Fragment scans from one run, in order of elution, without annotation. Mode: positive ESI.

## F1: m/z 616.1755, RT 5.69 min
mz_array = { 616.1754, 614.1884, 558.1640, 558.0142, 557.1625, 540.0101, 477.9864, 475.9986, 457.9858, 455.9870, 415.9680, 393.9749, 352.9452, 331.9541 };
intensity_array = { 100, 11, 12, 17, 33, 40, 17, 10, 7, 7, 9, 20, 6, 10 };

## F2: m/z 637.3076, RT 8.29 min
mz_array = { 637.3046, 583.2550, 582.2454, 581.2434, 527.1877, 526.1824, 525.1801, 469.1231, 449.1578, 394.0850, 393.0874, 338.0228, 337.0223, 295.1065, 239.0485, 189.1642, 147.1166 };
intensity_array = { 37, 6, 32, 100, 2, 8, 34, 5, 2, 7, 35, 2, 24, 3, 6, 2, 6 };

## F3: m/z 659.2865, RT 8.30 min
mz_array = { 659.2902, 639.3100 };
intensity_array = { 100, 5 };

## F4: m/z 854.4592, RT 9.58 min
mz_array = { 854.4616, 852.4542, 550.5021, 549.4869, 307.9809, 306.9797, 305.9807, 303.9848, 289.9875, 283.9995, 104.1063 };
intensity_array = { 48, 2, 2, 4, 7, 17, 100, 6, 2, 3, 4 };

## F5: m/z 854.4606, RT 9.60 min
mz_array = { 854.4593, 852.4633, 550.4893, 549.4896, 307.9790, 306.9829, 305.9800, 303.9887, 184.0708 };
intensity_array = { 45, 4, 4, 8, 4, 16, 100, 7, 2 };

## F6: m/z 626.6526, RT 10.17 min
mz_array = { 625.0356, 624.0349, 623.0328, 622.0340, 560.0245, 559.0145, 542.0084, 541.0086, 540.0056, 479.9901, 478.9939, 477.9959, 476.9970, 475.9940, 457.9955, 456.9938, 416.9744, 415.9729, 414.9750, 413.9744, 394.9717, 393.9783, 332.9633, 331.9540, 190.9021 };
intensity_array = { 9, 67, 100, 2, 4, 4, 6, 16, 3, 5, 6, 6, 5, 2, 3, 2, 3, 4, 3, 4, 4, 2, 2, 3, 6 };

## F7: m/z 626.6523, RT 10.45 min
mz_array = { 625.0359, 624.0335, 623.0311, 622.0224, 560.0176, 559.0162, 558.0185, 542.0147, 541.0084, 540.0105, 479.9865, 478.9891, 477.9935, 476.9953, 457.9857, 456.9883, 455.9905, 416.9764, 415.9769, 395.9676, 394.9756, 393.9702, 351.9582, 331.9514, 291.9391, 287.9456, 247.9323, 190.9011 };
intensity_array = { 13, 77, 100, 6, 4, 6, 2, 6, 18, 5, 2, 6, 5, 5, 2, 5, 2, 2, 5, 4, 5, 5, 3, 3, 3, 2, 2, 5 };

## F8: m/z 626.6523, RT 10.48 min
mz_array = { 625.0390, 624.0332, 623.0317, 622.0283, 560.0182, 559.0255, 542.0097, 541.0103, 540.0047, 478.9977, 477.9924, 476.9903, 456.9920, 416.9693, 415.9796, 414.9760, 413.9775, 395.9667, 394.9669, 393.9771, 353.9662, 331.9464, 312.9516, 291.9260, 190.9007 };
intensity_array = { 10, 77, 100, 5, 3, 4, 5, 19, 3, 5, 3, 3, 3, 3, 2, 4, 3, 2, 3, 2, 2, 2, 2, 2, 5 };

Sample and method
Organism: Mus musculus
MS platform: maXis
Study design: Untargeted LC-MS/MS metabolomics of mouse samples in a study of e-cigarette vapor exposure.
Extract: methanol
Method: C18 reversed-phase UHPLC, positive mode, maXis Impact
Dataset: SEED - - E-cig
Keywords: E-cig vapor, mouse, untargeted, metabolome
Accession: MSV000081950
